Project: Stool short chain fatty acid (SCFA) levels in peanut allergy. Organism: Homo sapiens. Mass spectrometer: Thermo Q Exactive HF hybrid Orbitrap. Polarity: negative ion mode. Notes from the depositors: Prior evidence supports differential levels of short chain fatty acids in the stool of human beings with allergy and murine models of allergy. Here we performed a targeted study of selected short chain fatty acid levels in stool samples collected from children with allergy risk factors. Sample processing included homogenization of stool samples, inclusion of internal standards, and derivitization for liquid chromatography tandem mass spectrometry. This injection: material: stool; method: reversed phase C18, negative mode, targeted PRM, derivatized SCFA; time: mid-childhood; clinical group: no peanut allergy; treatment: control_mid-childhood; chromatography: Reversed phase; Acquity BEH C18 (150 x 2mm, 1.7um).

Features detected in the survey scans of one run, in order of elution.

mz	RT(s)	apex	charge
376.8510	242	2.1e4	-
199.8860	242	1.7e4	-
324.9076	243	2.6e4	-
343.8931	243	2.6e4	-
348.8118	243	2.4e4	-
417.8544	243	2.0e4	-
408.8229	243	1.9e4	-
288.8585	243	1.9e4	-
181.8988	243	1.9e4	-
254.8528	243	1.9e4	-
170.8322	243	1.7e4	-
332.8595	243	1.7e4	-
335.8615	243	1.6e4	-
385.8331	243	1.5e4	-
412.8531	243	1.2e4	-
254.8432	243	1.2e4	-
264.8589	244	2.7e4	-
242.8742	244	2.5e4	-
237.8874	244	2.4e4	-
305.8604	244	2.4e4	-
474.8335	244	2.2e4	-
224.8606	244	2.2e4	-
325.9060	244	1.9e4	-
349.8666	244	1.8e4	-
161.9125	244	1.7e4	-
305.8847	244	1.6e4	-
388.8000	244	1.5e4	-
373.8478	244	1.3e4	-
232.8581	244	1.2e4	-
357.8384	244	1.2e4	-
340.8540	244	2.5e4	-
219.8447	244	2.0e4	-
193.9258	244	2.0e4	-
208.8241	244	1.8e4	-
328.8303	244	1.8e4	-
221.8418	244	1.5e4	-
220.8485	244	1.3e4	-
455.7862	244	1.3e4	-
251.8217	244	2.7e4	-
253.8602	244	2.4e4	-
